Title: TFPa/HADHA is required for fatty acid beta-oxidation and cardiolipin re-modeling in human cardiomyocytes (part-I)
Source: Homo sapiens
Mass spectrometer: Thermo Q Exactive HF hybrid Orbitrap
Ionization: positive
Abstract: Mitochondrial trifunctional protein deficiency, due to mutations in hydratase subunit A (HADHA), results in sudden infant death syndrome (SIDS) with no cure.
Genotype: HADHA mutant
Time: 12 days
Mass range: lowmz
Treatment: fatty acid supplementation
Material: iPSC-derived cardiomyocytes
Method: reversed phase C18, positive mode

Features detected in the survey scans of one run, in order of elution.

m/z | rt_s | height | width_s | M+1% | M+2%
1010.9107 | 693 | 2.9e6 | 5 | 72 | 26
367.2673 | 693 | 1.7e6 | 29 | 15 | -
836.8064 | 693 | 1.6e6 | 3 | 61 | -
888.8379 | 693 | 1.6e6 | 5 | 77 | -
479.3925 | 693 | 1.4e6 | 50 | - | -
989.8503 | 693 | 1.0e6 | 4 | 74 | 24
135.0837 | 693 | 6.5e5 | 2 | - | -
966.8849 | 693 | 3.9e5 | 5 | 65 | -
1054.9720 | 693 | 3.5e5 | 4 | 69 | -
577.5188 | 693 | 3.5e5 | 3 | - | -
579.5344 | 693 | 4.5e5 | 8 | 38 | -
153.1386 | 694 | 2.6e5 | 18 | - | -
138.0913 | 694 | 2.3e5 | 3 | - | -
419.3153 | 694 | 3.7e5 | 16 | - | -
746.6303 | 694 | 3.3e5 | 4 | - | -
214.1053 | 695 | 5.0e5 | 5 | - | -
163.1481 | 695 | 8.8e5 | 4 | - | -
751.7087 | 695 | 8.7e5 | 6 | - | -
129.1022 | 695 | 8.0e5 | 51 | - | -
261.2577 | 695 | 5.8e5 | 4 | - | -
780.7588 | 695 | 5.1e5 | 5 | - | -
131.0855 | 695 | 4.3e5 | 5 | - | -
135.1168 | 696 | 3.0e6 | 4 | 19 | -
257.2263 | 696 | 2.6e6 | 4 | 22 | -
149.1325 | 696 | 2.0e6 | 4 | - | -
259.2420 | 696 | 1.7e6 | 4 | 14 | -
217.1950 | 696 | 1.3e6 | 4 | - | -
215.1794 | 696 | 1.2e6 | 4 | - | -
133.1012 | 696 | 1.1e6 | 3 | - | -
273.2575 | 696 | 1.1e6 | 5 | - | -
245.2264 | 696 | 8.8e5 | 4 | - | -
201.1637 | 696 | 8.6e5 | 3 | - | -
236.1675 | 696 | 8.4e5 | 7 | - | -
794.7744 | 696 | 7.5e5 | 6 | 65 | -
299.2732 | 696 | 7.2e5 | 2 | - | -
193.1952 | 696 | 7.0e5 | 2 | - | -
745.6264 | 696 | 6.8e5 | 6 | - | -
371.3155 | 696 | 6.6e5 | 5 | - | -
367.3362 | 696 | 4.8e5 | 3 | - | -
207.2108 | 696 | 4.6e5 | 3 | - | -
360.8234 | 696 | 4.4e5 | 3 | - | -
175.1481 | 696 | 3.1e6 | 4 | 17 | -
181.1707 | 696 | 2.4e6 | 5 | 11 | -
203.1794 | 696 | 2.1e6 | 4 | 22 | -
219.2107 | 696 | 2.0e6 | 3 | 14 | -
189.1637 | 696 | 1.7e6 | 4 | 17 | -
287.2733 | 696 | 1.6e6 | 4 | 19 | -
181.1759 | 696 | 1.6e6 | 5 | 13 | -
229.1951 | 696 | 1.5e6 | 4 | - | -
233.2264 | 696 | 1.5e6 | 4 | - | -
205.1952 | 696 | 1.4e6 | 3 | - | -
285.2576 | 696 | 1.4e6 | 3 | 11 | -
304.2114 | 696 | 1.1e6 | 5 | - | -
247.2420 | 696 | 1.1e6 | 4 | - | -
301.2888 | 696 | 9.4e5 | 4 | - | -
181.4266 | 696 | 8.1e5 | 5 | - | -
188.0542 | 696 | 7.3e5 | 4 | - | -
537.5242 | 696 | 7.0e5 | 4 | - | -
241.1951 | 696 | 6.4e5 | 3 | - | -
808.7895 | 696 | 6.2e5 | 7 | 74 | -
179.1793 | 696 | 5.6e5 | 3 | - | -
145.1012 | 696 | 5.0e5 | 4 | - | -
177.1639 | 696 | 2.9e5 | 3 | - | -
123.1169 | 696 | 2.4e5 | 4 | - | -
386.3776 | 697 | 2.3e6 | 3 | 32 | -
707.6712 | 697 | 1.9e6 | 3 | 57 | -
181.4215 | 697 | 1.3e6 | 6 | - | -
313.2887 | 697 | 1.2e6 | 5 | 21 | -
360.8290 | 697 | 8.0e5 | 4 | - | -
563.5397 | 697 | 6.9e5 | 4 | 34 | -
271.2420 | 697 | 6.6e5 | 3 | - | -
737.6949 | 697 | 6.2e5 | 5 | 40 | -
750.7109 | 697 | 6.2e5 | 3 | - | -
159.1169 | 697 | 3.6e5 | 4 | - | -
840.8283 | 697 | 1.7e6 | 4 | 13 | -
732.6613 | 697 | 7.0e5 | 6 | - | -
165.1638 | 697 | 4.8e5 | 3 | - | -
187.1480 | 697 | 2.8e5 | 5 | - | -
121.1013 | 697 | 2.8e5 | 5 | - | -
214.1008 | 698 | 8.9e5 | 3 | - | -
378.1743 | 698 | 7.1e5 | 5 | - | -
752.7242 | 698 | 6.5e5 | 2 | 60 | -
360.8356 | 698 | 6.3e5 | 5 | - | -
367.4124 | 698 | 5.2e5 | 3 | - | -
371.3059 | 698 | 5.1e5 | 3 | - | -
731.6589 | 698 | 2.6e6 | 6 | - | -
869.7935 | 698 | 2.3e6 | 5 | 75 | -
934.9164 | 698 | 2.1e6 | 4 | 70 | 20
1036.9254 | 698 | 1.3e6 | 4 | 72 | 33
914.8532 | 698 | 1.2e6 | 5 | 58 | -
908.9005 | 698 | 1.0e6 | 2 | 85 | -
843.7767 | 698 | 9.3e5 | 5 | 51 | -
847.8109 | 698 | 8.9e5 | 5 | 56 | -
367.4060 | 698 | 8.5e5 | 5 | - | -
447.3468 | 698 | 6.1e5 | 8 | - | -
821.7967 | 698 | 5.1e5 | 3 | 74 | -
960.9323 | 698 | 5.0e5 | 3 | 40 | -
577.5203 | 698 | 4.7e5 | 3 | - | -
922.9164 | 698 | 4.0e5 | 1 | - | -
940.8692 | 699 | 8.7e5 | 6 | 70 | -
948.9319 | 699 | 5.6e5 | 3 | 70 | -
746.6304 | 699 | 4.7e5 | 2 | - | -
593.5784 | 699 | 3.7e5 | 4 | - | -
230.1403 | 699 | 3.6e5 | 2 | - | -
163.1328 | 700 | 3.1e6 | 8 | - | -
214.1013 | 700 | 1.1e6 | 4 | - | -
1062.9416 | 700 | 2.9e5 | 3 | 84 | -
919.8086 | 700 | 2.4e5 | 3 | - | -
776.7274 | 701 | 7.2e5 | 4 | 63 | -
895.8084 | 701 | 6.3e5 | 4 | 67 | -
989.8497 | 701 | 2.6e5 | 4 | - | -
218.9198 | 702 | 2.4e5 | 4 | - | -
226.9513 | 702 | 4.8e5 | 8 | - | -
1015.8658 | 702 | 2.3e5 | 6 | - | -
135.0837 | 703 | 6.2e5 | 6 | - | -
256.8207 | 703 | 2.3e5 | 8 | - | -
324.2169 | 704 | 1.0e6 | 31 | 21 | -
216.9228 | 704 | 5.5e5 | 18 | - | -
436.3421 | 704 | 2.9e5 | 25 | 23 | -
214.0705 | 704 | 2.6e5 | 8 | - | -
214.1463 | 704 | 2.2e5 | 6 | - | -
149.0164 | 705 | 3.1e5 | 8 | - | -
130.1533 | 705 | 3.0e5 | 15 | - | -
921.8246 | 705 | 6.5e5 | 4 | 79 | 21
303.1470 | 705 | 2.2e5 | 6 | - | -
916.8694 | 705 | 1.5e6 | 5 | 55 | 24
942.8854 | 705 | 1.2e6 | 5 | 74 | 26
947.8395 | 705 | 6.6e5 | 5 | 53 | 27
383.3673 | 705 | 3.9e5 | 4 | 37 | -
1045.9929 | 706 | 2.8e5 | 5 | 26 | -
968.9016 | 706 | 2.6e5 | 5 | 96 | 19
965.8511 | 707 | 1.8e6 | 5 | 71 | -
991.8668 | 707 | 1.2e6 | 5 | 74 | 22
1030.9736 | 707 | 7.2e5 | 5 | 85 | 29
1004.9580 | 707 | 6.1e5 | 5 | - | -
1056.9897 | 707 | 4.2e5 | 5 | 77 | 18
1071.0041 | 707 | 2.8e5 | 4 | 65 | -
1018.9731 | 707 | 4.5e5 | 5 | 63 | -
130.1616 | 708 | 7.6e5 | 4 | - | -
1044.9894 | 708 | 4.7e5 | 5 | - | -
279.1451 | 708 | 3.9e5 | 14 | - | -
936.8869 | 708 | 2.0e6 | 4 | 24 | -
913.8198 | 708 | 1.9e6 | 4 | 61 | 22
939.8354 | 708 | 1.8e6 | 5 | 63 | -
1012.9256 | 708 | 1.5e6 | 10 | 74 | 39
978.9423 | 708 | 7.3e5 | 4 | 86 | 21
1005.9614 | 708 | 5.0e5 | 5 | - | -
992.9563 | 708 | 5.0e5 | 4 | 59 | -
121.0285 | 708 | 4.8e5 | 12 | - | -
163.1329 | 709 | 3.2e6 | 9 | - | -
213.2315 | 710 | 2.2e5 | 6 | - | -
890.8542 | 711 | 5.8e5 | 4 | 56 | -
864.8385 | 711 | 4.2e5 | 3 | 62 | -
750.5579 | 711 | 3.2e5 | 3 | 47 | -
869.7926 | 711 | 2.5e5 | 2 | 65 | -
895.8076 | 711 | 2.3e5 | 3 | 64 | -
413.2662 | 711 | 2.6e6 | 29 | 28 | -
1038.9420 | 711 | 7.7e5 | 7 | - | -
1017.8819 | 711 | 4.6e5 | 8 | 70 | 28
579.2930 | 711 | 3.1e5 | 7 | - | -
1043.8975 | 711 | 2.8e5 | 3 | - | -
138.0914 | 711 | 2.1e5 | 13 | - | -
130.1542 | 711 | 3.2e5 | 6 | - | -
198.1768 | 711 | 2.6e5 | 5 | - | -
130.1636 | 712 | 6.4e5 | 12 | - | -
317.1149 | 712 | 4.7e5 | 26 | - | -
130.1660 | 712 | 3.1e5 | 2 | - | -
214.9540 | 712 | 2.3e5 | 2 | - | -
1039.9453 | 713 | 5.6e5 | 7 | - | -
923.8388 | 713 | 4.3e5 | 3 | 61 | -
892.8697 | 714 | 2.5e6 | 3 | 69 | 24
871.8094 | 714 | 1.5e6 | 3 | 62 | 24
918.8854 | 714 | 1.2e6 | 3 | 76 | 25
897.8244 | 714 | 1.1e6 | 3 | 51 | -
962.9484 | 714 | 4.8e5 | 3 | 46 | -
1064.9563 | 714 | 3.1e5 | 5 | 91 | 46
849.8267 | 714 | 3.0e5 | 3 | 56 | -
976.9638 | 714 | 2.8e5 | 2 | - | -
593.5869 | 715 | 1.1e6 | 3 | 50 | -
936.9326 | 715 | 8.0e5 | 3 | 67 | -
565.5553 | 715 | 6.9e5 | 3 | 37 | -
950.9472 | 715 | 3.5e5 | 2 | 70 | -
619.6026 | 715 | 2.8e5 | 3 | - | -
591.5716 | 715 | 2.3e5 | 1 | - | -
752.7282 | 715 | 1.2e6 | 3 | 50 | 12
778.7434 | 715 | 2.8e5 | 2 | 30 | -
247.1667 | 715 | 2.5e5 | 22 | - | -
757.6832 | 716 | 3.0e5 | 3 | 69 | -
214.1053 | 716 | 4.8e5 | 12 | - | -
130.1533 | 717 | 2.5e5 | 4 | - | -
279.1821 | 717 | 2.1e5 | 3 | - | -
944.9005 | 717 | 6.5e5 | 6 | 73 | -
970.9153 | 717 | 2.8e5 | 6 | 81 | -
949.8540 | 717 | 2.6e5 | 2 | 53 | -
213.2318 | 717 | 2.2e5 | 5 | - | -
1014.9417 | 718 | 2.7e6 | 3 | 65 | 27
993.8821 | 718 | 1.0e6 | 4 | 68 | 21
1059.0053 | 718 | 5.3e5 | 4 | 95 | 33
1019.8980 | 718 | 4.0e5 | 3 | 84 | -
450.3579 | 718 | 2.6e5 | 8 | - | -
1086.0225 | 718 | 2.5e5 | 3 | - | -
130.1613 | 718 | 8.1e5 | 4 | - | -
1073.0200 | 718 | 3.7e5 | 3 | 63 | -
967.8666 | 719 | 7.7e5 | 3 | 64 | 22
1032.9897 | 719 | 4.3e5 | 4 | 74 | -
1047.0033 | 719 | 2.7e5 | 3 | 67 | -
936.8957 | 719 | 1.6e6 | 3 | 65 | 24
941.8498 | 719 | 3.3e5 | 3 | 59 | -
187.0575 | 720 | 5.2e5 | 41 | - | -
195.1574 | 720 | 3.0e5 | 13 | - | -
918.8841 | 721 | 2.2e5 | 2 | - | -
1040.9570 | 721 | 6.5e5 | 6 | 81 | -
750.5581 | 721 | 3.0e5 | 7 | - | -
946.9165 | 721 | 9.3e5 | 3 | 71 | 23
130.1533 | 722 | 3.2e5 | 4 | - | -
972.9299 | 722 | 2.7e5 | 4 | 78 | -
951.8698 | 722 | 2.4e5 | 3 | 55 | -
163.1329 | 723 | 3.2e6 | 14 | - | -
920.9005 | 723 | 8.9e5 | 3 | 65 | 21
925.8553 | 723 | 3.7e5 | 2 | 55 | -
894.8846 | 723 | 5.6e5 | 2 | 57 | -
269.2263 | 723 | 6.2e5 | 9 | 30 | -
998.9464 | 723 | 2.4e5 | 2 | - | -
1195.1221 | 723 | 2.2e5 | 2 | - | -
1066.9530 | 724 | 1.2e6 | 7 | 104 | 29
1092.9686 | 724 | 8.0e5 | 5 | 74 | -
1042.9713 | 724 | 5.2e5 | 3 | 72 | -
1118.9826 | 724 | 3.7e5 | 4 | 88 | -
1137.0292 | 724 | 3.4e5 | 6 | 76 | -
1071.9074 | 724 | 2.5e5 | 5 | - | -
1152.0488 | 724 | 2.3e5 | 2 | - | -
214.1089 | 724 | 2.5e5 | 7 | - | -
130.1536 | 725 | 3.5e5 | 6 | - | -
1016.9572 | 725 | 1.2e6 | 3 | 75 | 26
780.7590 | 725 | 3.3e5 | 2 | - | -
995.8976 | 725 | 3.2e5 | 2 | 52 | -
1061.0195 | 725 | 2.1e5 | 2 | 43 | -
990.9423 | 726 | 1.8e6 | 2 | 75 | 27
369.3516 | 726 | 1.8e6 | 4 | 38 | -
964.9265 | 726 | 8.8e5 | 2 | 77 | -
858.8053 | 726 | 2.5e5 | 2 | - | -
135.0838 | 726 | 6.0e5 | 24 | - | -
793.6854 | 726 | 3.9e5 | 5 | 77 | -
371.2404 | 726 | 3.0e5 | 9 | - | -
524.4583 | 726 | 2.2e5 | 2 | - | -
974.9476 | 727 | 5.3e5 | 2 | 42 | -
948.9316 | 728 | 6.7e5 | 2 | 81 | -
663.4536 | 728 | 3.3e5 | 33 | - | -
195.1228 | 728 | 3.1e5 | 46 | - | -
254.8238 | 728 | 2.4e5 | 6 | - | -
158.1539 | 728 | 2.2e5 | 5 | - | -
256.8207 | 729 | 3.1e5 | 15 | - | -
1120.9961 | 729 | 2.5e5 | 3 | 87 | -
214.1482 | 729 | 2.1e5 | 20 | - | -
1044.9871 | 729 | 2.9e5 | 2 | - | -
177.1639 | 729 | 2.4e5 | 3 | - | -
213.2300 | 729 | 2.3e5 | 2 | - | -
214.9536 | 729 | 2.2e5 | 3 | - | -
1071.0043 | 729 | 2.2e5 | 2 | - | -
1094.9819 | 730 | 6.5e5 | 5 | 82 | 28
216.0945 | 731 | 8.2e5 | 70 | - | -
279.1825 | 731 | 2.1e5 | 5 | - | -
151.0274 | 731 | 4.1e5 | 46 | - | -
198.1769 | 732 | 2.4e5 | 14 | - | -
214.0801 | 733 | 1.4e6 | 44 | - | -
279.1451 | 733 | 6.3e5 | 34 | - | -
214.0707 | 733 | 3.9e5 | 16 | - | -
130.1543 | 733 | 3.3e5 | 8 | - | -
214.1053 | 734 | 5.2e5 | 10 | - | -
218.0845 | 735 | 2.7e5 | 9 | - | -
279.1358 | 735 | 2.5e5 | 19 | - | -
149.0177 | 736 | 5.7e5 | 3 | - | -
149.0164 | 736 | 5.3e5 | 13 | - | -
130.1533 | 736 | 4.1e5 | 10 | - | -
419.3154 | 736 | 3.2e5 | 29 | - | -
501.4082 | 736 | 2.4e5 | 3 | - | -
279.1410 | 736 | 6.6e5 | 61 | - | -
532.4394 | 736 | 5.2e5 | 45 | - | -
338.3416 | 736 | 5.1e5 | 35 | 35 | -
149.0300 | 736 | 3.6e5 | 9 | - | -
132.1383 | 737 | 1.4e6 | 33 | - | -
227.2064 | 737 | 6.2e5 | 39 | - | -
265.1437 | 737 | 5.5e5 | 49 | - | -
211.1937 | 737 | 2.5e6 | 42 | - | -
130.1536 | 737 | 4.2e5 | 9 | - | -
382.2860 | 737 | 2.6e5 | 6 | - | -
367.3362 | 738 | 8.1e5 | 3 | 32 | -
1043.9920 | 738 | 2.6e5 | 2 | - | -
214.0317 | 738 | 2.3e5 | 13 | - | -
1042.9878 | 738 | 2.2e5 | 2 | - | -
158.1539 | 738 | 2.6e5 | 3 | - | -
279.1736 | 739 | 5.3e5 | 25 | - | -
279.1821 | 739 | 2.7e5 | 5 | - | -
135.0838 | 740 | 6.7e5 | 15 | - | -
371.3156 | 740 | 2.6e5 | 15 | - | -
219.0476 | 740 | 7.4e5 | 65 | 11 | -
149.0305 | 740 | 4.9e5 | 23 | - | -
1129.0984 | 741 | 1.9e6 | 2 | 75 | 37
1101.0677 | 741 | 5.3e5 | 2 | 77 | 19
161.1324 | 741 | 3.5e5 | 2 | - | -
243.2109 | 741 | 3.5e5 | 2 | - | -
175.1482 | 741 | 2.1e5 | 2 | - | -
1072.0161 | 741 | 4.4e5 | 3 | 96 | 25
232.1195 | 743 | 1.2e6 | 72 | - | -
480.3958 | 743 | 5.7e5 | 46 | - | -
750.5581 | 743 | 2.7e5 | 7 | - | -
144.1748 | 743 | 1.2e6 | 56 | - | -
233.1123 | 743 | 4.3e5 | 66 | - | -
159.0304 | 744 | 7.6e5 | 65 | - | -
279.1359 | 744 | 2.6e5 | 3 | - | -
279.1736 | 744 | 4.3e5 | 4 | - | -
167.0339 | 745 | 1.3e6 | 45 | - | -
279.1773 | 745 | 6.5e5 | 54 | - | -
149.0167 | 745 | 5.6e5 | 12 | - | -
419.3157 | 745 | 3.9e5 | 18 | - | -
225.2093 | 745 | 1.8e6 | 39 | - | -
464.3735 | 745 | 7.2e5 | 46 | - | -
368.2702 | 745 | 5.6e5 | 47 | - | -
210.0842 | 745 | 5.6e5 | 11 | - | -
212.1972 | 745 | 3.0e5 | 19 | - | -
135.0838 | 746 | 6.3e5 | 4 | - | -
142.0040 | 746 | 3.1e5 | 19 | - | -
214.0776 | 746 | 1.4e6 | 72 | - | -
239.2247 | 746 | 5.3e5 | 35 | - | -
493.4083 | 747 | 8.9e5 | 45 | - | -
324.2002 | 747 | 2.5e5 | 2 | - | -
238.2127 | 747 | 2.3e5 | 2 | - | -
130.1533 | 747 | 4.5e5 | 8 | - | -
159.0111 | 748 | 1.7e6 | 62 | - | -
602.5180 | 748 | 2.2e5 | 6 | - | -
393.2904 | 748 | 6.9e5 | 47 | 11 | -
432.2382 | 748 | 3.7e5 | 15 | - | -
279.1824 | 748 | 2.6e5 | 5 | - | -
217.0886 | 749 | 1.0e6 | 70 | - | -
214.1054 | 749 | 4.8e5 | 28 | - | -
315.2104 | 749 | 3.4e5 | 8 | - | -
339.2363 | 749 | 2.3e5 | 10 | - | -
279.1736 | 749 | 4.8e5 | 12 | - | -
213.2317 | 749 | 2.7e5 | 3 | - | -
214.9529 | 750 | 2.6e5 | 11 | - | -
492.4048 | 750 | 2.6e6 | 49 | - | -
381.2831 | 750 | 1.5e6 | 53 | - | -
213.1910 | 750 | 8.2e5 | 42 | - | -
198.1769 | 750 | 2.7e5 | 8 | - | -
195.1859 | 751 | 2.6e5 | 7 | - | -
135.0838 | 752 | 6.2e5 | 4 | - | -
201.0582 | 752 | 2.6e5 | 7 | - | -
121.0285 | 752 | 5.5e5 | 50 | - | -
371.2405 | 752 | 3.8e5 | 14 | - | -
450.3580 | 752 | 3.2e5 | 11 | - | -
130.1540 | 753 | 4.3e5 | 10 | - | -
210.0584 | 753 | 2.4e5 | 4 | - | -
254.8239 | 754 | 3.1e5 | 18 | - | -
214.9532 | 754 | 2.2e5 | 4 | - | -
352.2483 | 754 | 2.4e6 | 48 | 20 | -
281.1650 | 754 | 1.7e6 | 61 | - | -
338.2327 | 754 | 1.2e6 | 51 | 23 | -
435.3219 | 754 | 6.7e5 | 22 | 25 | -
357.1473 | 754 | 2.2e5 | 3 | - | -
149.0171 | 755 | 5.1e5 | 4 | - | -
301.1946 | 755 | 4.1e5 | 41 | - | -
135.0838 | 755 | 6.4e5 | 9 | - | -
213.2313 | 755 | 2.2e5 | 5 | - | -
283.2745 | 756 | 5.9e5 | 50 | - | -
196.8653 | 756 | 2.5e5 | 3 | - | -
144.1747 | 756 | 1.2e6 | 7 | - | -
415.2118 | 756 | 3.3e5 | 24 | - | -
502.3164 | 756 | 2.8e5 | 10 | - | -
359.0997 | 756 | 2.3e5 | 3 | - | -
217.9668 | 756 | 2.1e5 | 6 | - | -
214.0740 | 757 | 6.0e5 | 55 | - | -
279.1359 | 757 | 2.6e5 | 10 | - | -
125.1074 | 757 | 6.5e5 | 65 | - | -
130.1545 | 757 | 3.3e5 | 9 | - | -
241.2221 | 757 | 2.3e5 | 4 | - | -
160.0228 | 758 | 5.5e5 | 62 | - | -
214.1483 | 758 | 2.3e5 | 7 | - | -
132.1658 | 758 | 2.8e5 | 30 | - | -
132.1383 | 759 | 1.6e6 | 13 | - | -
131.1562 | 759 | 3.1e5 | 39 | - | -
214.1087 | 759 | 2.6e5 | 9 | - | -
335.8687 | 759 | 2.4e5 | 8 | - | -
323.1966 | 759 | 9.5e5 | 54 | - | -
277.9105 | 759 | 5.2e5 | 19 | - | -
256.8206 | 759 | 3.6e5 | 18 | - | -
243.0194 | 759 | 3.2e5 | 15 | - | -
129.1023 | 760 | 8.3e5 | 17 | - | -
153.1387 | 760 | 3.4e5 | 32 | - | -
139.1230 | 760 | 8.2e5 | 59 | - | -
206.8939 | 760 | 3.3e5 | 2 | - | -
208.8911 | 760 | 2.7e5 | 2 | - | -
132.1383 | 761 | 1.8e6 | 3 | - | -
345.8977 | 761 | 2.7e5 | 5 | - | -
216.9227 | 761 | 1.9e6 | 3 | - | -
218.9198 | 761 | 5.7e5 | 3 | - | -
410.8565 | 761 | 2.9e5 | 2 | - | -
342.8688 | 761 | 2.7e5 | 2 | - | -
284.9100 | 761 | 2.2e5 | 3 | - | -
243.9417 | 761 | 2.1e5 | 7 | - | -
317.1150 | 762 | 2.4e6 | 3 | 19 | 7
